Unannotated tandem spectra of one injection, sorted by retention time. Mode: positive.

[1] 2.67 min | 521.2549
147.0436 23
158.0920 32
159.9820 19
190.0711 15
247.1235 19
257.1506 22
267.1624 29
293.1901 22
300.1316 32
307.1021 24
316.1523 28
340.1967 20
386.1271 19
400.6652 21
480.4845 25
484.4209 7
485.4245 8
485.7622 23
489.4847 63
499.4912 27
507.5029 34
511.9964 36
519.2499 6
521.2535 100

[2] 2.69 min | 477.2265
159.1248 17
164.0454 19
199.0935 13
217.0173 16
239.1175 17
245.1378 13
247.1299 12
248.0883 18
250.1269 14
263.1181 12
274.1366 11
283.0859 17
299.1390 19
310.2178 13
311.2001 13
320.1605 12
323.8999 13
334.0069 20
353.0019 22
367.6635 17
409.6712 23
437.2637 15
438.2131 24
455.1217 13
455.3850 28
456.9706 17
459.2751 11
477.2268 100

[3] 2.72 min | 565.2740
85.9629 24
107.9573 31
169.0616 31
199.1440 31
207.1144 45
249.1301 34
250.8987 37
265.1429 29
281.1303 43
295.1599 31
322.2507 54
347.9235 35
367.1675 42
378.1478 40
424.8633 39
450.6743 44
452.5268 50
462.0003 42
481.2986 29
501.0896 30
521.3703 32
547.3347 38
549.1941 33
560.2330 47
561.4396 47
563.1827 36
563.2992 34
565.2806 100

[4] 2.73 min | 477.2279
104.0741 5
131.0447 6
143.0409 5
163.0248 6
174.9764 5
188.0680 5
217.1111 5
263.1310 7
287.1522 6
295.1428 5
297.1601 5
345.1707 5
362.2076 5
367.3201 5
372.7104 5
388.8070 5
402.1049 5
417.1981 5
436.2903 5
452.4803 6
457.2428 6
458.9723 5
459.2670 9
465.5664 6
472.2335 5
475.3202 7
475.5696 5
477.2303 100

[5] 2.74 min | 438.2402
109.9516 26
130.0669 43
170.0568 14
184.0772 29
212.1022 29
219.1010 28
219.1452 38
225.0000 57
258.0196 32
263.1333 47
266.9381 23
273.1061 35
276.0048 28
308.1390 30
329.1794 19
335.8170 59
343.9257 39
345.1744 30
348.1945 34
367.1446 30
373.1486 36
379.1005 52
388.2107 41
398.2151 34
418.1010 37
419.2372 33
436.1781 38
438.2453 100

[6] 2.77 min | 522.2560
115.0387 34
141.1005 30
193.0850 31
243.1135 35
273.3036 26
283.1161 37
309.1321 38
337.0072 32
351.1273 29
376.2115 48
408.1500 23
432.0399 31
432.7393 43
449.0915 27
459.5611 53
462.0134 24
464.4207 22
469.4655 30
479.2139 34
484.7237 39
498.4908 34
503.2530 37
504.9018 54
519.4500 41
519.8810 42
520.1806 35
520.3213 28
522.2628 100

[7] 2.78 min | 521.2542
137.0634 10
169.0564 12
176.0681 12
219.1039 9
225.1162 10
249.1269 10
263.1280 10
283.1729 14
307.1022 10
330.1117 12
350.0725 10
350.6761 12
352.2095 10
374.1873 9
382.1797 11
412.0108 13
450.8687 12
454.9560 12
472.1643 10
484.8856 12
498.4956 13
498.5889 9
502.6992 12
503.4224 10
504.2980 11
518.4025 11
519.1376 10
521.2526 100

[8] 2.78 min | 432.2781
142.0714 57
170.0490 58
178.1154 36
185.1209 48
187.0676 48
193.0683 44
207.0772 38
221.1356 47
222.1162 45
224.0723 46
239.0898 43
244.8885 37
253.1510 45
261.1396 37
261.1653 38
268.1556 66
271.1526 44
334.3888 47
343.1105 49
371.1942 54
398.2430 52
410.8885 36
413.1751 44
415.2164 66
415.2494 100
416.2555 36
429.2245 52
430.2573 47

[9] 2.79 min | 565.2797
143.0718 29
169.0978 39
177.0863 32
216.0332 29
239.0898 28
284.1551 26
295.1872 23
315.0670 23
333.1526 31
385.9905 37
395.0442 27
403.2311 30
407.2456 34
430.1759 34
450.1505 34
454.6717 45
462.8606 32
519.9942 27
534.7337 48
545.5899 33
547.3486 24
558.3032 46
558.7595 36
562.1849 36
563.1083 36
563.1859 27
563.2796 46
565.2789 100

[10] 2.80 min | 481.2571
139.0487 18
167.0671 20
175.0343 19
225.0892 24
226.1086 20
230.9586 23
239.1297 19
242.0717 20
247.1079 16
249.0860 22
283.1419 15
306.0636 17
311.1051 17
313.1375 36
315.1093 17
324.7743 23
343.1915 16
404.1907 24
417.9788 15
420.0688 18
424.2111 20
443.8806 16
471.2218 20
472.2376 16
476.0817 16
478.9130 20
479.2048 17
481.2622 100

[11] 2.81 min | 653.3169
174.8342 25
176.0891 41
267.1526 35
279.1415 32
307.1510 100
315.9472 27
335.8570 38
343.1104 19
351.2017 6
355.2339 48
366.1765 34
369.2296 48
385.2400 26
399.6540 55
413.1912 42
421.0892 28
553.6337 37
553.7133 12
565.2989 37
568.9105 23
570.1834 25
603.4906 16
649.0565 62
649.7716 44
651.2640 36
651.5536 66
651.6094 10

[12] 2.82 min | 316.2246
130.1213 67
132.0971 64
133.0963 60
144.0567 64
149.0682 75
153.0283 67
157.1301 78
161.0183 61
186.1350 45
188.0761 54
204.1405 78
205.0971 63
211.0772 46
219.0567 75
223.0753 61
230.9314 76
257.0198 64
269.0460 73
273.1652 100
279.1482 60
280.1367 51
284.1953 76
285.2330 63
290.2565 48
296.1351 73
300.1627 64
301.1534 66
302.1591 64

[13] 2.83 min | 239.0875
84.9317 1
99.0223 11
120.0859 11
129.0452 9
154.9324 7
168.0332 5
176.8215 12
181.0465 15
187.8360 5
192.0970 17
192.1761 3
193.1098 6
196.9789 8
202.0729 4
203.1324 8
211.0802 3
214.9377 8
221.0437 7
223.0248 7
234.1577 7
237.0997 9
239.0894 100

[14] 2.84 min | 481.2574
168.0487 75
173.0572 64
204.1179 85
211.1004 85
263.0761 75
264.0939 66
265.1073 62
265.1396 74
267.1592 82
268.1686 57
283.1897 59
303.1252 74
312.0749 59
334.1414 72
361.1553 57
378.1981 82
393.2661 84
443.2562 66
462.7407 75
463.1989 70
464.2575 59
467.9958 72
477.9728 100
478.2336 70
478.7868 59
478.8957 85
479.1876 77
479.2660 67

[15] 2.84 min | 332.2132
97.0654 44
103.9097 28
132.0811 38
137.0657 49
160.1306 22
173.1306 25
199.0682 26
201.1245 100
211.0889 51
219.0833 48
219.1239 38
227.1304 29
229.0872 51
230.1216 43
242.1895 28
251.1036 37
259.9156 41
265.0327 35
275.1590 36
277.1235 35
291.2204 21
295.1257 38
305.1104 8
307.1859 32
316.1843 27
328.0753 31
330.2383 55

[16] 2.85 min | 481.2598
107.0514 16
113.0705 13
120.0772 11
159.0672 15
188.0681 10
199.1132 13
208.0637 12
230.1097 17
231.0466 14
235.0938 13
238.9883 19
239.0899 10
260.9339 12
265.1107 14
269.0430 15
275.0700 16
280.1669 12
315.1060 10
343.1180 11
376.6672 10
381.1845 10
444.3969 17
455.2323 22
472.2511 14
473.9610 11
479.0049 17
479.2672 14
481.2620 100

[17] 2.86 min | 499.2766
89.8799 63
133.0850 59
150.9771 54
155.0812 88
164.9312 75
175.0977 73
204.1464 56
227.0735 59
252.8065 90
259.1270 83
263.0859 68
271.1134 73
277.1336 81
284.1553 59
305.1628 93
324.2690 86
367.1830 63
394.1983 54
440.1319 95
448.4043 100
468.2287 61
472.6967 100
479.2837 69
480.2427 54
485.7672 85
490.7234 64
496.2322 68
497.2605 58

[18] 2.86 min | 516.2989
191.2255 31
197.0907 27
215.1187 38
221.1445 38
228.1845 33
241.0666 35
253.0218 26
307.0919 33
314.9930 34
317.0557 26
317.1620 39
319.1607 27
349.1908 27
364.9287 37
370.1982 41
402.1610 26
428.1476 24
454.2434 23
455.1771 34
484.0798 30
493.1866 46
496.2677 32
499.2812 100
500.2822 42
500.8315 24
504.7364 38
508.7686 25
516.2939 65

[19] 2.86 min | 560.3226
184.0935 35
221.0350 36
231.0496 43
249.1019 28
275.0964 30
283.0459 30
287.0445 34
320.1606 32
327.1281 35
345.8442 29
349.1313 29
357.2025 34
420.7588 39
426.0253 28
445.4002 28
448.2357 57
457.2005 38
509.9949 38
515.1904 33
517.9860 34
522.2344 38
523.2491 45
533.3549 28
543.3087 100
544.3590 43
557.2319 29
558.0591 50
558.3318 34

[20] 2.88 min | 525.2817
120.0883 25
197.1494 31
207.1143 39
209.0121 22
219.1011 24
229.1506 26
267.1626 28
279.1151 28
283.1530 27
327.1605 25
342.9816 28
348.0276 28
352.1723 24
356.1425 26
364.1724 22
367.2096 31
381.0640 27
384.9551 24
448.3368 31
481.0106 37
481.1502 28
489.7670 26
509.2990 24
521.7568 37
522.2559 28
523.2543 25
523.2918 23
525.2866 100

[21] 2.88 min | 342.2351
88.9239 50
96.8930 50
121.1022 69
132.9908 55
163.0706 60
165.0513 66
173.0756 53
183.1478 68
185.1657 79
195.0396 61
199.1806 100
211.1354 64
213.1620 98
214.1477 63
218.0683 60
227.1844 84
230.1549 55
231.1675 73
232.1733 53
260.1885 60
267.1658 63
273.0864 66
291.2069 66
305.0862 53
311.1545 66
313.2046 63
338.4153 98
340.2007 92

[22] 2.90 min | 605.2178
110.0726 35
136.0748 35
161.0916 27
202.1237 26
251.1256 26
274.1035 25
279.2014 31
286.7408 24
288.0972 24
307.1544 43
339.1880 32
378.8950 32
420.2156 27
437.1386 31
449.8549 29
475.7214 29
512.2127 31
543.2400 38
556.5926 27
597.9687 40
602.2445 29
602.3276 40
602.6597 27
602.7037 33
603.1965 29
603.2560 40
603.4833 35
605.2214 100

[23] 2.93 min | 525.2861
113.0704 16
136.0818 11
157.0652 18
181.0528 14
198.1061 12
208.0778 14
209.0148 15
220.0771 10
238.0659 11
262.1213 11
266.1126 19
269.1407 13
299.1566 13
301.2153 10
305.1242 14
307.1202 25
327.1458 14
345.0522 12
353.0428 10
365.0880 14
416.1497 13
439.0923 14
441.1926 14
443.0339 11
521.9428 18
522.2794 18
523.2622 14
525.2871 100

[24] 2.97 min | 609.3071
131.0378 5
136.9002 7
138.9712 5
192.0353 6
222.0983 4
247.1391 4
262.0955 5
267.1006 4
307.1160 6
326.9370 4
336.1561 5
393.2462 5
445.1100 6
451.9594 4
462.8004 4
478.6777 4
487.0389 4
516.7902 7
517.2563 5
550.6032 5
553.8959 6
556.1747 5
606.3345 6
606.5453 7
606.7659 7
606.9424 6
607.5603 6
609.3104 100

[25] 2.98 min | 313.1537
103.0532 48
107.0533 33
109.8577 35
111.0793 37
120.0825 57
121.0866 100
135.0760 45
137.0609 47
151.0405 51
153.0479 44
166.0834 56
207.1458 50
217.0084 47
217.9417 37
227.0343 33
238.0936 43
239.0901 48
249.1268 42
252.1137 34
255.0008 49
257.1506 33
263.0598 38
265.7199 62
267.1480 48
271.2606 55
278.0386 67
311.1647 41
311.1893 23

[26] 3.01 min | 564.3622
126.0556 38
171.0626 53
178.0966 41
213.0305 41
225.1011 43
259.1107 43
265.1589 39
267.1555 40
325.0540 55
347.2627 48
374.2409 62
406.2057 39
443.7336 50
463.2671 51
498.3308 50
502.9710 49
511.7621 45
520.1254 40
533.5281 61
536.0734 43
541.5757 53
547.3387 100
548.3382 39
556.9633 54
561.1721 45
562.2582 52
562.4960 48
562.6093 52

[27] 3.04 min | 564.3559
140.1422 17
167.0698 23
233.1660 19
259.3128 24
267.1580 19
270.1249 21
279.0952 29
318.1729 17
327.2144 17
341.1411 18
346.8330 25
397.2349 23
480.4563 25
483.6856 21
490.3133 18
493.6557 19
507.1805 32
509.7566 38
519.2458 17
533.2024 17
537.2220 20
547.3375 55
549.3155 20
550.9400 29
556.2972 23
558.7643 24
562.7671 29
564.3600 100

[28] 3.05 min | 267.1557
84.0435 6
113.0789 14
117.0660 7
120.0750 9
129.0701 6
141.0721 10
144.0568 8
146.0703 7
157.0977 9
157.8445 7
164.1806 11
173.0520 5
180.9475 8
189.0957 8
191.0576 8
194.1206 8
206.1675 7
229.2070 10
240.8904 6
241.1500 8
249.1120 25
250.1080 7
251.1257 6
251.2014 5
265.0749 9
265.1057 15
265.1322 9
267.1559 100

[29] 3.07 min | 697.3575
110.0674 13
143.1004 11
219.1540 21
242.0470 16
267.1559 11
274.0508 14
306.1682 13
348.0422 15
391.1061 15
392.2168 12
445.7612 11
512.2803 13
530.2603 17
561.8734 18
591.1020 11
597.4578 21
610.2764 19
613.2103 16
639.1111 14
640.1682 11
648.0884 17
666.3748 20
693.6363 21
694.5696 26
695.0208 15
695.2404 12
695.6506 13
697.3626 100

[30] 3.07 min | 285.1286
81.9421 10
84.9638 21
111.0059 15
124.1102 16
127.0408 15
127.0722 15
147.1185 16
183.0821 15
191.1868 13
205.1028 18
207.2089 16
219.2100 17
220.0211 15
225.1132 16
225.2147 15
228.0551 14
239.1205 21
241.9572 10
243.2281 17
249.1174 12
252.1264 19
255.0390 10
265.1753 17
279.0352 11
283.1414 13
283.1507 20
283.2633 15
285.1298 100

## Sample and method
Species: Homo sapiens
MS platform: maXis
Preparation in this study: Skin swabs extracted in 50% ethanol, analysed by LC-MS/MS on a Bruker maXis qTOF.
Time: day 1
Material: facial skin swab
Study: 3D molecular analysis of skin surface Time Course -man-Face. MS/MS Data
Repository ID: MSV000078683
